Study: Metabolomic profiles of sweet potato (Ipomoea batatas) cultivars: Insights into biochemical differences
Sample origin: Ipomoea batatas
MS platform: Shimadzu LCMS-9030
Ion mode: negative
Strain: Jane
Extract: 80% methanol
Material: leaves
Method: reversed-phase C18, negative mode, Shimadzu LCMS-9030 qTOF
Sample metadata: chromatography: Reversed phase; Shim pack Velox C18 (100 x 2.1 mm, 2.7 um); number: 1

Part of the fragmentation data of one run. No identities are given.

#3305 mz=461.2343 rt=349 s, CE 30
293.2131 100

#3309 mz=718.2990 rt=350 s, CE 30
555.2463 22
555.2584 43
556.2629 100

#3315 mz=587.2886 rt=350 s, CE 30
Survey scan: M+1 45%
161.0252 86
173.0445 58
351.0753 43
351.2341 30
587.2906 100

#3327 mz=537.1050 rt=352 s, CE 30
375.0708 100

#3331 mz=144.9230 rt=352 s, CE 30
100.9335 100

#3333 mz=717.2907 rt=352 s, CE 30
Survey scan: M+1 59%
173.0456 17
179.0359 16
351.0742 21
381.2080 41
555.2606 100

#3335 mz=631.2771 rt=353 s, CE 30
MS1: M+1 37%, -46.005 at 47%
161.0234 76
179.0382 6
587.2881 100

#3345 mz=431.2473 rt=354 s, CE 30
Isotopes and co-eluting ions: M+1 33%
145.0291 100

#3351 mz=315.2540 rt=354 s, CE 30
315.2591 100

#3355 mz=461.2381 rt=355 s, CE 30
293.2137 100

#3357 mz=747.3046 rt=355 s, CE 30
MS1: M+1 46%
179.0334 35
351.0752 23
585.2722 100

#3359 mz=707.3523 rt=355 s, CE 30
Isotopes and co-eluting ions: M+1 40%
220.3983 18
263.2036 55
397.1343 100
415.1470 47

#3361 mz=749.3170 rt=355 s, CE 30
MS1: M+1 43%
555.2548 100
587.2823 44

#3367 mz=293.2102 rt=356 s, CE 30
221.1549 100

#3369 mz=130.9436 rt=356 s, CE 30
100.9333 100

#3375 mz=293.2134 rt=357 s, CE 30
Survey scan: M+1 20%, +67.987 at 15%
221.1542 100

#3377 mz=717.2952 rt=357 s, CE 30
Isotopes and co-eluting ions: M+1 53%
173.0453 46
351.0705 35
381.2062 46
555.2600 100

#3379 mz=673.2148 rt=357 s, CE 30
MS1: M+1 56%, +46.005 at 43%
673.2192 100

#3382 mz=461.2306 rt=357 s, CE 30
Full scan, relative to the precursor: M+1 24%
129.0544 65
293.2108 100

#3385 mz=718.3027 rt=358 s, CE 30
173.0470 42
351.0697 100
382.2081 50
514.6753 56
556.2649 66

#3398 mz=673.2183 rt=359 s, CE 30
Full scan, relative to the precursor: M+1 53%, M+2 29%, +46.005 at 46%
372.1161 5
510.1569 15
569.1702 16
641.1838 19
673.2185 100

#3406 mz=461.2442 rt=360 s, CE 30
135.0453 49
161.0233 73
179.0357 51
293.2104 100
429.2198 38

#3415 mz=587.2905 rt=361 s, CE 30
173.0454 100

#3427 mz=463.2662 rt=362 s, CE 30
161.0238 45
179.0355 37
295.2267 27
431.2424 60
463.2658 100

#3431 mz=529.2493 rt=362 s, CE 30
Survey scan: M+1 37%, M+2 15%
429.2308 17
461.2559 100

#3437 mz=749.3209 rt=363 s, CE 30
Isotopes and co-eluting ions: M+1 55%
173.0476 44
381.2089 70
555.2604 100
587.2890 68

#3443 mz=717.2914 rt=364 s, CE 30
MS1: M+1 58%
174.9960 10
179.0342 36
351.0727 56
381.2093 41
503.9427 9
555.2598 100

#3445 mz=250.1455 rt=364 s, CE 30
250.1457 100

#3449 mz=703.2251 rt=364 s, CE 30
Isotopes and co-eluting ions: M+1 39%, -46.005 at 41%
648.6145 21
657.2199 100
703.2231 64

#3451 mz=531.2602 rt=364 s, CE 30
461.2513 36
463.2673 100
